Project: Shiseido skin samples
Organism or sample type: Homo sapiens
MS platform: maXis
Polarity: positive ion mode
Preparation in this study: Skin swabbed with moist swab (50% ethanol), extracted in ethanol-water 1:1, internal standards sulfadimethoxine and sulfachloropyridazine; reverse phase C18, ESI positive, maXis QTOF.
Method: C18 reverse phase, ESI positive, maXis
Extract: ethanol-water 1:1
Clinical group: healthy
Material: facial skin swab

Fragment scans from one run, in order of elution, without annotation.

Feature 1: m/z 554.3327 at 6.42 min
146.0936 14
152.0602 13
177.1132 14
239.0919 14
253.2110 30
254.2155 26
281.8883 15
320.1414 18
351.3023 14
372.1908 15
385.2029 13
399.9039 12
442.2774 12
465.2508 13
551.3406 48
552.3405 23
552.8166 12
554.3340 100

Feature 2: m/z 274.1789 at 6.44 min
165.0423 9
175.0995 10
201.0394 4
201.0840 5
202.1197 5
214.1273 4
227.2008 6
232.1046 4
238.1492 14
239.0983 6
239.1486 7
250.9321 4
252.8544 5
259.1143 6
266.1115 7
271.1263 5
272.2607 4
274.1830 100

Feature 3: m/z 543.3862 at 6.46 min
90.0672 1
91.0743 1
133.0852 4
170.1992 1
179.1348 2
217.1081 1
229.9269 1
247.2005 1
261.1254 1
281.2440 2
341.3933 1
378.8778 1
382.8536 1
419.8379 1
438.8279 1
451.9928 1
541.2670 2
543.3868 100

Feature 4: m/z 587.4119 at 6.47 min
141.1083 2
177.1165 4
188.1034 2
227.2003 6
228.2033 2
241.2207 5
272.2568 4
302.3749 2
305.1565 3
335.1660 3
359.8554 2
382.2646 3
385.9463 2
461.9928 3
553.3380 3
556.3483 3
573.9985 3
587.4117 100

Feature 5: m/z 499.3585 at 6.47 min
102.0679 4
107.0869 2
169.1951 2
177.1183 2
217.1107 4
250.1314 2
253.2226 2
301.2734 2
333.1867 2
354.1997 2
441.9932 2
473.1964 2
496.7118 3
497.2407 2
497.3084 2
497.3451 2
497.7481 4
499.3597 100

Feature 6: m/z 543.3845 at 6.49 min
89.0594 23
107.0835 13
131.0691 10
133.0833 25
196.0911 10
241.2143 17
243.1516 10
249.2594 10
260.1621 14
277.0954 11
291.3650 12
365.2817 10
436.2079 10
490.9283 12
507.5033 38
519.0272 10
541.3248 17
543.3888 100

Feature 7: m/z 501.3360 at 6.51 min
85.1043 6
89.0575 11
133.0871 6
177.1101 9
207.0652 6
241.2195 10
265.1668 5
283.1706 6
334.2560 7
399.8545 5
406.8836 6
456.2819 5
461.2228 5
468.7980 6
476.2773 6
499.2857 8
499.3709 10
501.3387 100

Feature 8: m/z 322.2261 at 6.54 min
131.0018 12
135.0796 10
149.0088 12
174.1096 13
211.2029 38
212.2141 13
217.1241 12
223.0469 12
285.1731 37
285.2423 20
286.2441 34
299.1270 19
303.0352 11
303.1855 40
303.2522 11
307.1485 17
309.7440 12
322.2242 100

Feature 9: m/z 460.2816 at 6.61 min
97.1040 7
109.0282 7
137.1012 7
177.1081 10
200.1162 7
204.0946 8
227.2006 100
228.2061 32
267.2237 8
278.1347 7
333.1876 11
421.2349 6
442.2320 12
457.2624 15
457.3107 95
457.7769 10
458.3156 98
460.2833 82

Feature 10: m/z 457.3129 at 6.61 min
89.0619 2
103.0610 2
128.0214 2
133.0840 3
147.1099 2
183.1719 10
187.0943 2
197.0765 2
227.2016 37
228.2044 9
261.2233 2
293.2025 3
433.1941 2
448.0612 2
455.2444 2
455.2762 2
455.7603 3
457.3121 100

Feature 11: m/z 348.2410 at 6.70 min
81.0679 5
112.0304 9
131.0129 4
197.0739 6
219.2138 7
223.0475 15
223.9404 5
237.2196 25
238.2247 7
247.0800 5
293.1772 21
311.1877 37
311.2569 9
311.2963 6
312.2010 18
329.2011 20
329.2654 9
348.2391 100

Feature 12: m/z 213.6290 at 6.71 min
85.0143 36
95.0812 22
97.0893 43
118.9941 30
121.0978 59
131.0004 80
135.1156 32
149.0113 100
163.1461 21
167.0229 63
177.1651 40
185.0440 27
193.1170 33
194.0921 23
200.9495 29
202.1264 36
203.0516 27
211.1322 46

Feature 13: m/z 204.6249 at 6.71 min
81.0654 13
91.0782 12
100.9935 16
116.9936 15
118.9969 15
121.1033 16
122.1034 17
130.9994 26
135.1124 30
137.1335 17
141.1297 18
149.0120 36
149.1290 14
167.0033 13
167.0232 100
169.1555 20
193.1150 28
202.1236 24

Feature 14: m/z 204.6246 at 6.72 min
93.0700 15
109.1047 23
121.1037 17
123.1144 14
131.0000 19
135.1199 16
149.0100 58
167.0132 25
168.0211 7
185.0352 31
193.1142 100
196.1179 17
202.1186 43

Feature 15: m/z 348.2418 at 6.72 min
86.1098 14
97.1028 12
135.1157 24
203.0938 29
207.0530 14
219.2170 28
223.0504 21
230.1340 13
237.2216 42
238.2215 21
256.1351 14
293.1660 22
311.1895 55
311.2610 34
312.1938 16
329.1985 39
346.7036 12
348.2412 100

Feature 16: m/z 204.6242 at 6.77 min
93.0698 27
100.9896 34
103.0249 24
109.1071 18
111.0820 21
116.0007 22
121.0992 11
130.9993 50
149.0095 100
150.0143 11
151.1440 15
153.0047 10
166.9402 21
167.0233 35
168.0312 19
169.1557 20
186.1009 19
193.1215 21

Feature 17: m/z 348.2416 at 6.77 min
107.0847 9
135.1157 10
149.0091 10
219.2117 26
223.0513 23
223.0942 7
237.2211 50
238.2261 11
255.2277 15
293.1798 42
294.1806 18
311.1906 87
311.2589 22
312.1957 12
329.1990 44
329.2669 41
330.2039 9
348.2413 100

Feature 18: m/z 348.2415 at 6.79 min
121.1034 10
135.1152 9
219.2059 11
223.0508 15
230.1341 10
237.2208 17
238.2250 15
293.1809 12
294.1853 7
311.1884 64
311.2631 10
312.1942 7
315.1967 9
329.2023 39
329.2654 18
330.2038 13
330.2697 7
348.2417 100

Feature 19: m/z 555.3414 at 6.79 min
89.0610 5
133.0837 2
175.0937 1
177.1125 2
208.1351 2
221.1300 1
243.1576 2
255.2327 44
256.2375 10
269.2532 2
281.2431 2
294.1751 1
544.3543 4
551.3503 1
552.3362 4
552.8494 6
553.3647 3
555.3430 100

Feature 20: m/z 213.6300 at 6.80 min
98.9761 25
126.0976 48
137.1313 7
149.0144 26
151.1454 22
167.0214 100
193.8126 10

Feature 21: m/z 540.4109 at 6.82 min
133.0821 3
145.1233 7
147.1019 4
183.1725 3
217.1757 7
227.2003 100
228.2063 18
255.2368 4
265.1626 3
269.2464 8
281.2463 10
282.2520 4
325.2736 3
498.4895 3
515.7234 4
523.4235 13
524.4297 5
540.4102 79

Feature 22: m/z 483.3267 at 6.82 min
109.1068 3
110.1044 3
203.0764 2
205.0863 3
243.1226 3
255.2335 16
277.0981 5
281.2520 5
316.2420 4
360.8504 2
368.8722 3
421.2049 3
424.7671 3
439.3449 2
445.2319 3
446.5469 3
455.4380 3
483.3283 100

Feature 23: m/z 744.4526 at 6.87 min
95.0810 7
133.0855 6
189.1680 3
218.0979 5
281.2486 14
282.2586 8
299.2606 4
316.2167 3
404.2134 3
411.9893 4
427.2072 23
552.0941 3
639.3669 3
724.9199 4
741.4949 4
741.9705 9
742.4817 15
744.4563 100

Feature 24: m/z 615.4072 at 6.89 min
131.0685 2
133.0845 4
145.0148 2
199.1256 2
221.1315 2
281.2506 13
283.2609 2
283.2875 2
289.1966 2
392.1818 2
398.8649 2
427.2075 2
582.4742 2
612.3745 43
612.8759 43
613.3793 31
613.8936 6
615.4072 100

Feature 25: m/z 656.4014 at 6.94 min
133.0866 9
158.1315 7
178.1612 8
201.1076 7
221.1418 10
281.2454 31
304.1872 7
355.8506 11
358.2217 8
433.3251 9
480.7642 7
489.3257 9
542.2390 8
557.3398 8
653.9126 8
654.4269 8
654.4752 7
656.4045 100

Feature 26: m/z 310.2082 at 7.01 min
167.0204 3
175.1017 4
181.0679 4
182.1073 6
191.0737 4
193.1097 3
199.0597 3
201.0851 3
201.1174 3
202.1247 4
219.0876 5
238.1033 3
238.1509 3
239.1562 3
274.1818 16
277.1299 11
291.1454 7
310.2071 100

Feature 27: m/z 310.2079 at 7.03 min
129.0199 3
146.0777 5
165.0397 4
169.2113 4
193.1178 4
201.1134 6
202.1164 4
213.8894 4
219.0944 9
237.0990 4
238.0887 3
238.1518 10
245.1519 5
257.1114 4
270.2511 5
274.1796 20
277.1291 4
310.2099 100

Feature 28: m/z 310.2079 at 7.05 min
111.0790 3
161.0368 3
165.0811 4
174.0945 2
175.1020 3
193.1200 3
202.1230 4
209.1283 4
219.0878 4
229.1429 4
237.0954 3
238.1555 3
245.1648 3
260.0277 2
274.1790 32
277.1349 7
291.1436 2
310.2072 100

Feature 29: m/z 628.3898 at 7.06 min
87.0463 13
177.1175 11
255.2274 32
269.2498 19
283.2585 30
291.2212 11
307.2595 25
309.1827 12
321.1501 12
337.2368 11
377.2046 21
377.2687 11
475.0031 13
540.2492 12
568.2496 13
625.3814 57
625.8859 48
628.3951 100

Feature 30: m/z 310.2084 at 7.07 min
143.1081 3
163.0274 3
165.0809 3
186.1107 4
205.0684 3
215.0985 3
222.1064 3
227.2005 3
231.0836 3
237.0989 4
238.1515 7
264.8894 3
265.1656 3
274.1758 23
275.1199 4
275.1842 3
277.1317 3
310.2098 100

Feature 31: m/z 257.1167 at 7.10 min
89.0564 48
109.1033 22
191.9934 100
210.0162 60
225.0073 90
236.1789 70
237.2144 46
238.0729 96
239.1046 67
241.0628 96
245.7840 16
250.7937 63

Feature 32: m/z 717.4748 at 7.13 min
132.9930 1
221.1436 1
283.2791 1
295.2630 2
301.0967 1
311.2908 1
377.2675 1
509.2372 1
578.3365 1
583.4189 1
635.4632 1
674.2363 1
695.3517 1
714.4434 1
714.9391 2
715.4485 1
715.5173 1
717.4741 100

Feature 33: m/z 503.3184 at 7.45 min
166.0139 35
233.0637 29
236.0358 52
249.1408 37
261.1821 41
283.2720 35
284.2651 32
305.8895 30
309.2789 33
343.9217 32
345.1148 45
347.1468 32
367.2851 52
439.1046 31
470.2547 32
483.2102 25
501.3633 52
503.3199 100

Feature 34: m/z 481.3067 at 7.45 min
129.0541 14
137.0546 12
140.0621 11
179.1156 10
221.2249 11
283.2627 68
284.2596 11
295.2283 11
314.7906 9
318.8878 18
327.1933 9
335.1969 10
368.2895 10
456.3503 12
462.2388 17
479.3001 12
479.3408 14
481.3060 100

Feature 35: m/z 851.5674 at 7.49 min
221.1299 4
248.2127 4
291.0924 5
309.2745 5
310.2766 4
373.0838 4
390.2402 4
560.7627 4
570.7532 3
627.2555 4
693.9397 3
738.9361 5
807.9905 7
808.0351 4
847.5731 4
847.6052 4
850.0508 6
851.5748 100

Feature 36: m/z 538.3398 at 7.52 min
107.0906 4
133.0873 8
166.0929 4
266.2580 4
285.1018 4
309.2784 27
309.3276 4
310.2847 8
321.2831 3
349.1795 5
367.2806 4
371.2256 4
437.3145 3
463.2440 6
508.9992 4
525.3075 4
535.3422 8
538.3385 100

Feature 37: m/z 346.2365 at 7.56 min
219.0876 4
237.1465 5
238.1525 7
245.1500 8
269.2475 20
270.2579 6
273.1398 8
274.1852 19
277.1121 3
289.1246 5
291.1492 6
303.1514 4
305.1701 7
310.2081 26
311.2127 7
326.2592 5
329.2245 6
346.2389 100

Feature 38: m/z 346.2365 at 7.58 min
105.0317 7
147.1167 5
181.0589 6
201.1216 13
201.1439 5
204.0777 7
205.0676 6
219.0962 7
237.1438 7
269.2466 36
273.1342 6
274.1903 9
277.1332 8
280.1766 7
310.2057 69
313.3376 5
344.1670 7
346.2370 100

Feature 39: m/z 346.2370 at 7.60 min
75.8821 4
209.1329 7
210.1206 4
221.0690 4
229.1518 5
235.0846 4
245.1540 4
254.8706 5
259.1143 4
269.2409 13
270.2524 5
273.1427 5
273.1726 4
274.1795 13
277.1213 4
310.2097 16
310.7162 5
346.2380 100

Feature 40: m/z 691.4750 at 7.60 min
135.0798 4
177.1191 5
210.1181 5
217.1240 4
311.2880 6
311.3221 4
312.3041 4
379.3192 4
407.2472 4
434.0803 3
501.3066 4
551.4488 4
604.8129 5
643.2657 4
645.7703 4
670.4632 3
689.4929 8
691.4754 100

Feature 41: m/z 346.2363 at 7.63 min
119.0857 4
129.0721 4
153.0582 4
168.0835 4
173.1003 6
199.0623 4
229.1467 4
237.0961 9
237.1618 5
237.2283 4
259.1180 10
269.2458 8
310.2081 22
310.7111 5
311.7121 6
331.1791 5
332.1786 4
346.2384 100

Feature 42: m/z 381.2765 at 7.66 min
353.8704 16
379.2754 15
381.2779 100

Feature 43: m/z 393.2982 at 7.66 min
140.9845 6
149.0237 10
155.0699 7
203.1280 7
207.1360 3
255.2438 9
285.2706 10
329.1568 8
348.0254 3
353.2777 6
362.9033 7
367.2089 7
372.2111 7
376.1120 7
393.2981 100

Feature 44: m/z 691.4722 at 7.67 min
177.1127 10
227.1981 5
263.1554 5
311.3076 6
335.2328 4
341.7493 8
367.2591 5
367.3005 4
374.8161 5
409.2253 4
479.2368 4
501.3095 4
547.8079 5
554.5041 6
569.8242 5
580.3892 3
689.4826 35
691.4772 100

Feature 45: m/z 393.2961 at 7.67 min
234.9948 16
276.8818 8
285.2594 11
293.2483 9
322.0057 12
329.1899 9
359.2735 14
393.2972 100

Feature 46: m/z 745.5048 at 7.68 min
87.0446 4
120.9868 5
203.1575 4
247.0515 4
309.2783 7
311.1862 4
343.8135 6
355.2400 4
437.2803 3
463.2548 3
675.5038 38
676.5094 10
677.5214 4
697.4731 5
698.5121 3
699.4980 3
727.4062 4
745.5084 100

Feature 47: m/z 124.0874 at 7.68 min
124.0388 19
124.0857 100

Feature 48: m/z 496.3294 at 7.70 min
80.9467 5
101.0715 5
117.0899 5
133.0790 5
134.0938 5
147.1075 6
177.1112 6
210.1141 6
225.0143 5
372.2321 5
373.2233 8
373.7137 6
380.9766 7
478.3656 5
493.8191 6
494.3130 5
494.3370 7
496.3258 100

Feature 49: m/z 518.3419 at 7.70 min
89.0644 15
177.1181 10
234.9762 8
333.2290 10
335.2973 6
384.9561 9
391.2095 10
393.2976 8
402.8578 18
422.6657 9
459.3399 9
483.3683 8
498.5032 11
507.4974 8
515.3399 11
515.3924 8
516.3538 12
518.3412 100

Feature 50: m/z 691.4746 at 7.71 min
107.0863 11
111.1071 7
133.0827 9
183.0597 11
311.2911 30
386.1916 9
401.2151 6
405.2055 6
439.3573 6
455.3026 6
457.1214 6
506.3352 6
550.7455 7
575.4046 6
598.8851 7
627.4035 10
689.4853 100
691.4761 63

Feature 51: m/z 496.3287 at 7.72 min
85.0981 10
89.0564 9
99.1205 20
121.0370 13
133.0873 13
184.1376 11
189.1074 12
221.1418 10
248.9414 12
273.2032 12
283.2553 9
290.1590 11
349.2629 9
472.3203 13
478.3711 10
493.2959 9
493.3407 21
496.3250 100

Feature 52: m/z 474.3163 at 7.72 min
85.0986 5
87.0402 6
99.0803 5
99.1130 6
123.1149 5
133.0842 10
149.1084 6
151.0936 6
221.1402 6
231.1354 6
309.1763 6
337.1661 8
395.3084 5
437.2337 9
471.8011 5
472.2503 5
472.2947 6
474.3148 100

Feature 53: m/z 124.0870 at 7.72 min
123.0518 10
123.0950 17
124.0881 100

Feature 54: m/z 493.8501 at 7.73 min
133.0828 52
181.0871 24
203.0804 20
219.2136 29
231.1373 19
269.2468 46
289.2176 22
304.2276 33
321.3418 26
388.2140 33
390.8742 26
415.0819 23
451.2555 18
464.2898 24
479.2863 23
481.2470 18
485.8296 19
491.3349 100

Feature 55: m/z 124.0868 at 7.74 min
123.0585 6
123.0809 4
124.0391 7
124.0865 100

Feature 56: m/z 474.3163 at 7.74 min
87.0438 86
89.0651 82
109.1002 69
153.1304 59
161.1313 76
209.1497 66
263.9678 84
271.1602 82
276.1553 93
309.2814 67
330.1972 100
351.6994 61
377.1200 58
377.2276 70
428.2242 64
471.2340 63
472.3141 86
472.4384 64

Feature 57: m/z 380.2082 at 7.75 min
174.9930 15
181.0503 12
185.0107 15
189.0026 21
191.0034 19
203.0201 38
267.0930 11
281.1245 12
337.1623 24
339.1813 22
340.1820 16
341.1866 10
354.9232 11
355.1929 12
357.1930 100
358.1920 21
358.2244 9
359.1954 26

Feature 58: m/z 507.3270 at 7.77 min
127.1087 6
177.1164 5
183.0906 8
252.9124 5
261.1717 8
284.2777 7
293.2184 6
323.2906 8
327.2514 18
328.2600 6
342.2429 6
365.2259 7
384.2395 4
393.3083 6
449.3580 6
467.0989 6
492.3030 5
507.3281 100

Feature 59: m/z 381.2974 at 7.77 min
171.0484 11
189.0027 20
196.0675 19
200.0249 15
203.0264 12
205.0290 11
249.0942 11
253.0733 12
257.2190 16
267.0856 13
339.1799 30
339.2101 11
340.1868 11
357.1993 100
357.2708 15
358.2034 15
359.1843 59
375.2023 14

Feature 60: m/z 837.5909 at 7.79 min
164.9954 5
227.1339 6
309.2786 6
393.2981 5
445.2911 6
531.9370 5
564.7892 6
663.3883 6
664.4050 10
733.5069 6
737.4656 6
737.9831 8
821.5142 5
825.0339 9
829.9537 6
834.5695 5
835.6062 11
837.5862 100

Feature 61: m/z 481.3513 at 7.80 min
171.1181 100
185.0213 77
220.2022 72
242.8469 75
250.9218 79
311.2901 42
339.1566 72
375.2032 78
392.8633 58
431.9565 88
435.3656 67
441.2167 75
457.1229 87
461.7796 36
461.9116 19
463.3898 53
465.3718 88
479.3777 30

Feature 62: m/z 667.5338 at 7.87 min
103.0835 14
129.1266 10
133.0875 12
143.1018 15
145.1234 91
146.1240 14
163.1338 13
189.1147 12
207.1296 13
217.1765 49
218.1796 13
289.2375 39
311.2950 100
312.2895 26
361.2959 31
374.7971 11
379.3060 14
667.5334 67

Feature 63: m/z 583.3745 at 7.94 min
139.0717 22
157.1258 16
221.1420 16
224.8704 19
310.8297 16
311.3001 56
312.2954 11
313.2984 22
337.3010 13
345.2161 8
364.2327 20
426.8407 14
466.3034 11
486.3164 12
491.3925 12
505.3254 7
581.4117 14
583.3771 100

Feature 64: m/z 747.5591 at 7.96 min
133.0843 2
154.0927 1
281.2502 1
330.1941 1
347.1391 2
376.1072 1
382.3317 1
384.3005 2
400.7369 2
425.7402 1
451.3517 1
493.4085 1
672.7231 2
690.5246 2
744.9677 3
745.5638 2
745.8604 1
747.5579 100

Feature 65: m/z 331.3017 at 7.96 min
93.0695 19
95.0155 22
113.0251 5
139.1070 4
145.1002 18
187.0931 10
219.8804 12
240.2829 19
274.1482 19
283.2451 19
304.2854 10
309.7878 11
329.1935 24
331.3015 100

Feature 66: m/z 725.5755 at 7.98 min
115.1082 22
131.1063 100
139.0471 23
187.1704 46
203.1696 51
221.1700 21
269.2502 26
275.2228 63
293.2309 53
347.2804 40
380.2988 21
382.4533 20
462.0278 22
576.3136 22
622.8837 22
659.5377 21
721.5266 24
725.5753 50

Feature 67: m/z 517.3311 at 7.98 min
133.0824 45
176.1133 27
274.1385 25
291.1589 33
299.1454 27
309.2785 55
311.2912 100
312.2953 59
313.0687 29
320.8679 30
363.2535 34
470.7155 56
470.7771 29
479.7434 21
497.9695 40
498.9849 39
503.4012 32
515.3693 38

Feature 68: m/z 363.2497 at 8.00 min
251.1241 9
359.2456 7
363.2477 100

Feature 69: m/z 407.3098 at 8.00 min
113.0624 9
302.8173 5
324.3317 6
370.7581 10
388.8364 10
396.7146 11
407.3129 100

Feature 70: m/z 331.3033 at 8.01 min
132.0880 16
145.1077 23
219.8715 18
284.8105 11
285.8148 15
295.2780 14
313.2969 31
331.3043 100

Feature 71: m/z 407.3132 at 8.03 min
140.0421 10
176.0214 12
251.2272 8
336.7410 8
361.3227 7
365.8917 5
371.8345 8
407.3101 100

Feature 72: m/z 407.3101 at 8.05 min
140.0414 38
140.0939 5
238.9045 13
240.9071 14
311.2949 9
359.7765 9
407.3099 100

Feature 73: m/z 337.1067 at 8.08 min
79.0556 22
182.1402 25
258.8610 11
295.8683 15
335.1887 25
335.2383 16
335.2966 11
337.1071 100

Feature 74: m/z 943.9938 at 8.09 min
227.1454 9
283.1910 7
301.1373 10
310.7965 8
359.0299 7
361.0305 11
570.6674 7
595.7087 8
630.3516 13
707.3698 11
747.5754 10
748.5598 14
775.6670 7
785.2686 9
805.5306 10
808.5018 6
877.2392 10
943.9933 100
